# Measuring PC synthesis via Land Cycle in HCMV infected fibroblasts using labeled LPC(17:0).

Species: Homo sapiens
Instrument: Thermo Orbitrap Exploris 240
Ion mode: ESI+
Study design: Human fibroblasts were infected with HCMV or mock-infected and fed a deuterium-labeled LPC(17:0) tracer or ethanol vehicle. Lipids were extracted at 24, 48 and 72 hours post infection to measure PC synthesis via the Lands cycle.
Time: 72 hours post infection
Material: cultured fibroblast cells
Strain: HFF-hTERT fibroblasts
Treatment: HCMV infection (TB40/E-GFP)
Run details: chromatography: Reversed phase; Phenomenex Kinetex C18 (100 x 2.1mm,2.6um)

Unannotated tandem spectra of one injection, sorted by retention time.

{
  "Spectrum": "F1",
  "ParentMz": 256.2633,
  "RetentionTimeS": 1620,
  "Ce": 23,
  "peakList": {"256.2632": 100}
}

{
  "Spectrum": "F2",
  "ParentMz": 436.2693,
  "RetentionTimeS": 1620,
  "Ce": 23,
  "peakList": {"432.8418": 71, "79.9916": 100, "66.0568": 93, "64.9401": 72}
}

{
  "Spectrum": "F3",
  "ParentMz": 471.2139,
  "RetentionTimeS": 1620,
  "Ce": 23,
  "peakList": {"471.2138": 100, "461.6904": 4, "460.3640": 3, "442.6737": 3, "405.3210": 5, "384.3141": 3, "338.3207": 3, "294.8824": 5, "209.9639": 4, "202.0661": 6, "177.8928": 4, "157.1623": 3, "114.0728": 3}
}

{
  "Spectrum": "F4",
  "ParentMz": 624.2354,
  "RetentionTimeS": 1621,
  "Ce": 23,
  "peakList": {"376.2487": 100, "188.1920": 89, "152.9262": 92, "116.9922": 93, "116.8639": 95, "104.9369": 90, "101.8500": 84, "101.0397": 81, "93.9310": 91}
}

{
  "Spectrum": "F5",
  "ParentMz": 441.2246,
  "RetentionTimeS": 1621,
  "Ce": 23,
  "peakList": {"441.2246": 100, "244.8557": 1, "126.9273": 1, "72.0273": 1, "67.0877": 1}
}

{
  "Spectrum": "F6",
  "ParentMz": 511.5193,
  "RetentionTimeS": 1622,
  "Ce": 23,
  "peakList": {"337.1540": 63, "228.9637": 100, "171.2192": 64, "111.8826": 61, "81.1015": 61, "54.8989": 66}
}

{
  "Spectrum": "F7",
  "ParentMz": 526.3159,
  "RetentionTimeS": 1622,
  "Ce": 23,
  "peakList": {"327.2020": 88, "314.7112": 46, "202.0895": 100, "200.8476": 48, "198.0164": 43, "196.1057": 50, "195.8411": 45, "111.0919": 45, "98.0435": 46, "89.0599": 47, "64.0154": 49}
}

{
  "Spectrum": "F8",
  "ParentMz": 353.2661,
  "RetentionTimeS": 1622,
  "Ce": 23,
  "peakList": {"353.2661": 100, "263.1634": 1, "228.9675": 2, "224.1137": 2, "131.0998": 2, "129.9860": 2, "69.9973": 2}
}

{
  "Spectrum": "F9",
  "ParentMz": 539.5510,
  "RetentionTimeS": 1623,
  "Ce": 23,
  "peakList": {"445.4800": 100, "296.0162": 82, "190.9605": 90, "128.0986": 80}
}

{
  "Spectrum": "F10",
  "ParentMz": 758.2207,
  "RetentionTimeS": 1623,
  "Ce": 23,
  "peakList": {"688.9889": 5, "687.3760": 4, "503.1071": 49, "489.8987": 5, "429.0883": 54, "415.0368": 36, "359.0287": 27, "355.0697": 36, "341.0197": 8, "299.0619": 100, "295.1042": 6, "281.0509": 32, "239.0943": 21, "225.0428": 9, "221.0838": 19, "184.0733": 19, "167.0554": 8, "149.0452": 8}
}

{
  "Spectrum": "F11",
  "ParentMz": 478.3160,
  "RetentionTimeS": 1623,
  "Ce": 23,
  "peakList": {"431.6764": 75, "406.9203": 100, "187.1180": 77}
}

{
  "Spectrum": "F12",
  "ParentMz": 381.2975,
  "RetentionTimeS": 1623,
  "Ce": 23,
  "peakList": {"381.2976": 100, "299.0615": 3, "193.7699": 3}
}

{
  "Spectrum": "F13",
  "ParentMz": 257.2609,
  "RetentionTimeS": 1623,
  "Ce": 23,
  "peakList": {"257.2667": 100, "256.2633": 1}
}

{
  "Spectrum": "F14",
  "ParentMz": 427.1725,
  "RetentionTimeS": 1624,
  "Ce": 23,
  "peakList": {"427.1719": 100, "371.2227": 12, "58.0332": 5}
}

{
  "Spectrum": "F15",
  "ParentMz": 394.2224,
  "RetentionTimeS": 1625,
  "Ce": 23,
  "peakList": {"389.3808": 68, "320.7254": 64, "296.9635": 76, "228.9601": 100, "217.8002": 67, "194.2462": 79, "194.2322": 62, "127.9524": 72, "88.0908": 83, "87.9502": 69, "73.9585": 67, "73.9459": 74}
}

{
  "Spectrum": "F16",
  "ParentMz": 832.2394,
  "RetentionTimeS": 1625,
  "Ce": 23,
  "peakList": {"745.4815": 11, "429.0892": 21, "415.0366": 20, "359.0278": 13, "355.0700": 100, "341.0177": 10, "312.0349": 9, "299.0616": 32, "295.1036": 8, "281.0517": 18, "239.0953": 14, "221.0843": 17, "115.9220": 7, "97.0479": 7}
}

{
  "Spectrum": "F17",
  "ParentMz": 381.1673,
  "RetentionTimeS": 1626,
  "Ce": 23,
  "peakList": {"381.1672": 100, "273.1679": 2, "228.9713": 2, "81.9241": 2}
}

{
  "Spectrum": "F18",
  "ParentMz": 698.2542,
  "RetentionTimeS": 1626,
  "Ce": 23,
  "peakList": {"680.0439": 75, "587.3375": 76, "577.9800": 91, "468.8066": 73, "295.1020": 74, "258.2574": 81, "239.0947": 94, "228.9658": 100, "108.9894": 74, "88.0964": 66}
}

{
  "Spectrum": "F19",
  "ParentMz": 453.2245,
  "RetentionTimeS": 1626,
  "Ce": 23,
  "peakList": {"453.2241": 100, "418.8741": 6, "327.2090": 6, "287.2809": 6, "202.0894": 13, "158.8176": 8, "71.0854": 6}
}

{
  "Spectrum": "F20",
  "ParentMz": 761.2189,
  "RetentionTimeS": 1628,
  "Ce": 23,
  "peakList": {"603.8377": 4, "506.1088": 6, "505.1096": 4, "431.0878": 5, "417.0349": 7, "378.8381": 4, "356.0705": 6, "300.0626": 4, "299.0621": 7, "280.7252": 4, "221.0833": 5, "185.0772": 7, "184.0734": 100, "125.1076": 4, "91.1099": 5}
}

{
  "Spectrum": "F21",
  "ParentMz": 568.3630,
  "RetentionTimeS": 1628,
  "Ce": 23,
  "peakList": {"559.7094": 80, "470.6999": 100, "261.0331": 74, "259.2766": 92, "239.8874": 95, "222.0545": 73, "193.0044": 83, "110.0803": 73}
}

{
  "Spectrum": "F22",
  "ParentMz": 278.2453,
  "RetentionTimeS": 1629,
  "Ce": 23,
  "peakList": {"278.2459": 100, "228.9676": 17, "206.3396": 13, "169.2313": 14, "117.6643": 13, "93.7587": 14, "83.8115": 14, "78.7706": 15, "71.7995": 13, "67.5266": 15}
}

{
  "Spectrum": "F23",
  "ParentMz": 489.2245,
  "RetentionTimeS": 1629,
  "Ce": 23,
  "peakList": {"489.2251": 100, "433.2523": 4, "400.9837": 2, "233.8907": 2, "228.9611": 2, "178.2263": 1, "164.0937": 1, "68.9135": 2}
}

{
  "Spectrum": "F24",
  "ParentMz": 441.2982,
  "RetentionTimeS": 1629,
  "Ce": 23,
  "peakList": {"441.2973": 100, "343.9352": 6}
}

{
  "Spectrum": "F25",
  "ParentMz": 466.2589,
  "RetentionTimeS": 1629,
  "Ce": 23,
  "peakList": {"389.8053": 90, "356.7823": 97, "228.9694": 100, "99.1222": 89, "91.0436": 93, "82.9241": 79}
}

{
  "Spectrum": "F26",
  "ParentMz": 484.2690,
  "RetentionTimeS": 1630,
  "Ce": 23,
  "peakList": {"484.2751": 100, "471.5326": 6, "430.0181": 6, "428.2875": 20, "428.0595": 6, "325.1981": 7, "260.8986": 8, "228.9647": 9, "188.8878": 7, "181.7869": 7, "158.8769": 7, "148.0717": 8, "133.0862": 8, "89.0599": 8, "53.9693": 7}
}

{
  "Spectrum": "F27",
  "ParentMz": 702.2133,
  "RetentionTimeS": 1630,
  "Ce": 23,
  "peakList": {"663.8608": 87, "529.7194": 81, "521.7823": 90, "309.1433": 100, "186.2250": 82, "182.0600": 98, "160.0034": 85}
}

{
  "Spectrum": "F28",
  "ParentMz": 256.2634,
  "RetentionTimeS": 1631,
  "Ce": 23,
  "peakList": {"256.2633": 100, "202.0776": 1}
}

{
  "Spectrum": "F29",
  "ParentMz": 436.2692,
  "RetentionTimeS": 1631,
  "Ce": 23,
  "peakList": {"413.9983": 91, "348.2551": 87, "343.9806": 85, "309.1712": 85, "279.2892": 85, "199.1867": 99, "104.1358": 81, "102.0549": 91, "60.0338": 100}
}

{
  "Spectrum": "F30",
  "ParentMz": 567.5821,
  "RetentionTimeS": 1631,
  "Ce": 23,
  "peakList": {"493.4064": 51, "476.1697": 50, "310.9961": 54, "228.9669": 100, "102.8850": 55, "81.8926": 51}
}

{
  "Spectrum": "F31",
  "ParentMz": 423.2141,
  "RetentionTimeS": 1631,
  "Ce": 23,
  "peakList": {"423.2137": 100, "413.4752": 1, "393.2390": 1, "147.9088": 1, "146.0830": 2, "136.0101": 1, "119.1047": 1}
}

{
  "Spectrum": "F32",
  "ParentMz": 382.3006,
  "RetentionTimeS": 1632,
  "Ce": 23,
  "peakList": {"382.3011": 100, "301.8240": 4, "228.9613": 5, "99.0117": 4, "93.1112": 4, "85.0713": 5, "74.9276": 4, "51.0815": 4}
}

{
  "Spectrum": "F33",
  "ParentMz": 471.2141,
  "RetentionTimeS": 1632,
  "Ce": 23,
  "peakList": {"471.2139": 100, "405.3217": 6, "287.9678": 4, "228.9707": 5, "108.9131": 4, "104.1351": 3, "71.0828": 3, "57.9122": 4}
}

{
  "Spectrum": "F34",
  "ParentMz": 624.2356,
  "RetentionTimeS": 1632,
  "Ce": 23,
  "peakList": {"620.5485": 83, "615.5555": 97, "585.9828": 96, "506.1294": 90, "381.2095": 91, "325.2657": 100, "323.0699": 85, "316.3775": 89}
}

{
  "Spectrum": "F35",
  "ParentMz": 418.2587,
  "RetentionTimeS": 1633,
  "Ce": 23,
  "peakList": {"320.8589": 87, "272.7138": 70, "228.9695": 100, "175.8241": 77, "97.9459": 76, "86.0318": 81}
}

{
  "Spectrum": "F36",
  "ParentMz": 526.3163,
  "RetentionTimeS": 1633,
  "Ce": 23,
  "peakList": {"441.2268": 92, "327.2003": 100, "218.0841": 74, "190.8258": 69, "58.0481": 76}
}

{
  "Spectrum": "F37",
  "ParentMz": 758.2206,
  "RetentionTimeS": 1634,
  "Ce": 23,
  "peakList": {"635.0742": 5, "503.1073": 55, "429.0889": 63, "415.0360": 39, "359.0290": 41, "355.0701": 43, "341.0186": 14, "299.0615": 100, "295.1035": 8, "281.0507": 47, "239.0950": 16, "228.9677": 7, "226.0555": 4, "225.0435": 15, "221.0848": 19, "184.0733": 22, "167.0562": 9, "149.0451": 8}
}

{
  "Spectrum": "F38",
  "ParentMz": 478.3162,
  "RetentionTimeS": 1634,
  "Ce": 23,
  "peakList": {"197.1829": 84, "189.9691": 100, "152.9406": 99, "87.0355": 84}
}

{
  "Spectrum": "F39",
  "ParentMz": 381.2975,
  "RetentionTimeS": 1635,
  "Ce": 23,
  "peakList": {"381.2975": 100, "335.3309": 1, "248.2010": 1, "202.0896": 2, "143.8686": 1}
}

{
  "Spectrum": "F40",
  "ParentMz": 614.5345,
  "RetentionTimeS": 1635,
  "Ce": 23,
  "peakList": {"480.4408": 64, "417.7885": 65, "415.2517": 100, "349.6999": 55, "207.1715": 60, "156.1507": 52}
}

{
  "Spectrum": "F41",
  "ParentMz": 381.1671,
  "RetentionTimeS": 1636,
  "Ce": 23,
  "peakList": {"381.1670": 100, "77.4861": 2}
}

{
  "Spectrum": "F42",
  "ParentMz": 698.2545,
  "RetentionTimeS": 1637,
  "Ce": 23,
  "peakList": {"612.0165": 59, "487.4847": 67, "463.7801": 63, "402.8484": 45, "369.1232": 67, "295.1033": 100, "254.1146": 58, "251.7365": 51, "148.1362": 49, "82.9486": 56}
}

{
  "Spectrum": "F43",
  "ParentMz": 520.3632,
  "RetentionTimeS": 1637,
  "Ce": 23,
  "peakList": {"300.0612": 47, "228.9660": 100, "143.0733": 41, "124.8916": 39, "101.0626": 46, "95.0632": 43, "63.0144": 41}
}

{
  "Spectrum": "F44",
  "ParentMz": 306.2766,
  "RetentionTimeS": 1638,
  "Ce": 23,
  "peakList": {"306.2765": 100, "239.8859": 4, "202.0895": 7, "159.8614": 3, "142.0320": 4, "56.9703": 4}
}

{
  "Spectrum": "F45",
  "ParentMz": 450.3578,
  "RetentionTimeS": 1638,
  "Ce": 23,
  "peakList": {"301.3348": 86, "214.0747": 89, "153.8912": 87, "92.9989": 90, "83.0528": 100}
}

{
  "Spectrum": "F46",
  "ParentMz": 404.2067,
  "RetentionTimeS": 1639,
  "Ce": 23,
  "peakList": {"238.3208": 82, "228.9665": 100, "182.7304": 84, "179.3874": 81, "147.5758": 82, "113.6575": 91, "111.1365": 86, "77.1687": 74, "74.5647": 88, "72.7940": 73, "68.6587": 71, "66.3694": 71, "61.4073": 75, "54.7819": 73}
}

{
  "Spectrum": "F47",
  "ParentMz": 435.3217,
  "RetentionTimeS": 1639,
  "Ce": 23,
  "peakList": {"236.9354": 79, "200.9413": 100, "193.2500": 79, "96.9951": 79}
}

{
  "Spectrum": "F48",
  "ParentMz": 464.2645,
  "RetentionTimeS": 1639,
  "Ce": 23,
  "peakList": {"291.0562": 75, "217.6961": 65, "138.7439": 82, "128.9827": 100, "114.6029": 76, "112.2172": 79, "92.2279": 86, "90.2107": 79, "88.0681": 77, "82.4919": 79, "81.7957": 76, "67.2364": 73, "65.7311": 69, "64.2577": 94, "50.4118": 67}
}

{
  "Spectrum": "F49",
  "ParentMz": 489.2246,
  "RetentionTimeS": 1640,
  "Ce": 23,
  "peakList": {"489.2259": 100, "471.4021": 2, "433.2523": 5, "418.9968": 2, "377.1878": 7, "346.9218": 2, "290.2651": 1, "275.0364": 2, "175.1368": 2, "135.0433": 2, "120.0892": 1, "88.9783": 2}
}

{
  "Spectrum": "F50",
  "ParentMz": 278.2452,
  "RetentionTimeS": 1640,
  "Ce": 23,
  "peakList": {"278.2454": 100, "202.0894": 35, "185.7787": 18, "149.0236": 20}
}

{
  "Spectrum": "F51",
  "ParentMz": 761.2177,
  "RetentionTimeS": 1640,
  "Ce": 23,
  "peakList": {"569.6006": 4, "506.1051": 5, "432.0879": 6, "376.2743": 5, "337.8179": 4, "300.0614": 6, "299.0616": 11, "282.0518": 6, "281.0501": 8, "226.8022": 4, "184.0734": 100, "156.9691": 4, "155.0934": 4}
}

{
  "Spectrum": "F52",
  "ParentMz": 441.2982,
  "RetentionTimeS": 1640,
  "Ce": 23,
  "peakList": {"441.2977": 100, "380.6904": 5, "159.8954": 5, "126.0029": 5, "119.0853": 4, "100.1365": 5}
}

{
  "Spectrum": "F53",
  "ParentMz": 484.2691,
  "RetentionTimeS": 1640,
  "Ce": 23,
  "peakList": {"484.2748": 100, "336.0655": 7, "327.2023": 8, "228.9667": 8, "219.1862": 6, "216.9636": 8, "177.8098": 7, "54.0515": 7}
}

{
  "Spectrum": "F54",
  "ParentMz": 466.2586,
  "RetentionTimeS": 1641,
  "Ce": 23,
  "peakList": {"432.7608": 93, "280.9393": 75, "228.9689": 100, "209.9360": 81, "93.8588": 88}
}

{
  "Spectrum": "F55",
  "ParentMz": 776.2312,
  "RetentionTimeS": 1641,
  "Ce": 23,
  "peakList": {"705.8993": 42, "512.7470": 44, "371.1025": 89, "355.0708": 100, "202.0895": 67, "184.0739": 46, "120.0650": 37, "100.8637": 49, "92.0789": 36}
}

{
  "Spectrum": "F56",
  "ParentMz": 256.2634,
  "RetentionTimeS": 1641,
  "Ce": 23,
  "peakList": {"256.2631": 100}
}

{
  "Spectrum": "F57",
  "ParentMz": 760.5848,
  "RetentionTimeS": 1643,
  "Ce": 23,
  "peakList": {"760.5837": 23, "505.1042": 24, "504.1076": 15, "503.1065": 9, "431.0887": 16, "430.0883": 12, "429.0893": 13, "417.0349": 18, "359.0298": 9, "357.0662": 9, "355.0700": 18, "301.0599": 19, "300.0618": 10, "299.0620": 37, "282.0512": 11, "281.0517": 15, "221.0849": 10, "184.0733": 100}
}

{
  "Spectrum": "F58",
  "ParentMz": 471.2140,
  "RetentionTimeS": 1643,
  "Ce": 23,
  "peakList": {"471.2136": 100, "405.3210": 4, "371.2463": 4, "251.1532": 4, "241.1952": 5, "178.1763": 4, "74.9656": 4, "68.0383": 4, "54.9625": 4, "52.0829": 4}
}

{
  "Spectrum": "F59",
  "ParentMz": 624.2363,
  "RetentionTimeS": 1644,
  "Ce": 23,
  "peakList": {"604.0046": 52, "324.1242": 49, "263.0760": 44, "228.9657": 90, "211.7674": 48, "202.0895": 100, "74.9598": 48}
}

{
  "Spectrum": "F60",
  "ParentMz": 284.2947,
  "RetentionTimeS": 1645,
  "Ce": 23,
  "peakList": {"284.2947": 100, "202.0776": 1}
}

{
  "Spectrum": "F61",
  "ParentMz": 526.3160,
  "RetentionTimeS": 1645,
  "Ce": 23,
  "peakList": {"365.9360": 17, "228.9690": 15, "202.0779": 100, "173.0781": 15, "87.0345": 13, "74.0329": 14}
}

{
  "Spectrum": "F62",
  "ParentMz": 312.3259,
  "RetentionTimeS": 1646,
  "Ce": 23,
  "peakList": {"312.3262": 100, "295.3454": 1, "206.7748": 1, "202.0776": 8, "184.1596": 1, "174.9081": 1, "157.0880": 1, "104.1297": 1}
}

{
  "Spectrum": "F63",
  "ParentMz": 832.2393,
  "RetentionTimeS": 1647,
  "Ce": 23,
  "peakList": {"750.5042": 10, "620.4004": 10, "508.3516": 11, "503.1049": 17, "429.0884": 24, "415.0356": 22, "375.3159": 10, "359.0295": 11, "355.0698": 100, "299.0623": 29, "288.1530": 11, "281.0513": 15, "239.0945": 10, "228.9607": 15, "225.0430": 11, "221.0847": 26, "185.2072": 9, "176.9117": 10}
}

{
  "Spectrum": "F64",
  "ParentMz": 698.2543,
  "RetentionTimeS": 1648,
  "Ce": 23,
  "peakList": {"344.9650": 68, "286.0025": 54, "267.0653": 61, "239.0947": 100, "229.9309": 74, "226.1759": 61, "221.0847": 73, "175.7932": 55, "168.1111": 59, "120.1304": 56, "101.0187": 62}
}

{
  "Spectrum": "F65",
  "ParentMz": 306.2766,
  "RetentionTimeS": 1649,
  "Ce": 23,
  "peakList": {"306.2763": 100, "248.1967": 15, "240.2992": 20, "186.2163": 15}
}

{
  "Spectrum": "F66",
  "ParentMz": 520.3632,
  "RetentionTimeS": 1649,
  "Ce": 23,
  "peakList": {"321.7904": 96, "309.9466": 94, "267.3286": 100, "244.0905": 96, "233.7509": 90, "197.2193": 84, "59.9793": 86}
}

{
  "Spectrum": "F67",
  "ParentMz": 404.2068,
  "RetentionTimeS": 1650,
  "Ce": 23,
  "peakList": {"307.8704": 80, "294.3630": 78, "228.9680": 100, "214.1639": 92, "133.8610": 81, "118.9218": 86, "90.9821": 80}
}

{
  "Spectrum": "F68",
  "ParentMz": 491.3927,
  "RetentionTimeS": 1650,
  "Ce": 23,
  "peakList": {"475.7678": 86, "472.0075": 71, "471.3130": 68, "331.9672": 77, "251.2798": 100, "228.9725": 76, "228.9606": 96, "81.9758": 70, "54.9515": 65}
}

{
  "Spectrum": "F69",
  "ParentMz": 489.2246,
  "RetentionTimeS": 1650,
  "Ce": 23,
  "peakList": {"489.2253": 100, "438.8889": 1, "433.2499": 27, "418.9952": 2, "400.9850": 2, "377.1878": 18, "311.1093": 1, "299.2255": 1, "274.2257": 1, "253.8938": 1, "228.9696": 2, "202.0894": 2, "198.8860": 1, "180.0061": 1, "171.9466": 1, "171.8282": 2, "88.9782": 2, "87.0362": 2}
}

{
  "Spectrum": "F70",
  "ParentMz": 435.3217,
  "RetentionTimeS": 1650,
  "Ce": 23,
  "peakList": {"297.6695": 100, "193.8468": 88, "131.5754": 81, "112.0172": 90, "97.6373": 85, "97.4379": 92, "86.3420": 81, "84.7026": 92, "78.9329": 85, "64.8656": 80, "55.7198": 91, "50.8458": 93}
}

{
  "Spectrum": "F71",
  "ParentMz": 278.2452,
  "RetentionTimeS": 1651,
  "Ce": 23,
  "peakList": {"278.2452": 100, "254.6994": 20, "251.3358": 21, "149.0234": 62, "135.4506": 22, "75.7618": 21, "75.3725": 23, "65.4009": 21, "62.5951": 20, "58.4693": 21}
}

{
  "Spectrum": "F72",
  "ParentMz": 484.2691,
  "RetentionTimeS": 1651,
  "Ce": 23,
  "peakList": {"484.2744": 100, "312.8864": 7, "228.9629": 9, "202.0896": 11}
}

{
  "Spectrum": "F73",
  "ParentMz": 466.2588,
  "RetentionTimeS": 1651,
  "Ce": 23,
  "peakList": {"331.1555": 93, "330.2455": 100, "250.9841": 90, "219.7798": 77, "110.1474": 75, "105.9034": 75, "51.0742": 69}
}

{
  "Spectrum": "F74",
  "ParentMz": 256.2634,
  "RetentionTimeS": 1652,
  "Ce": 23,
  "peakList": {"256.2632": 100}
}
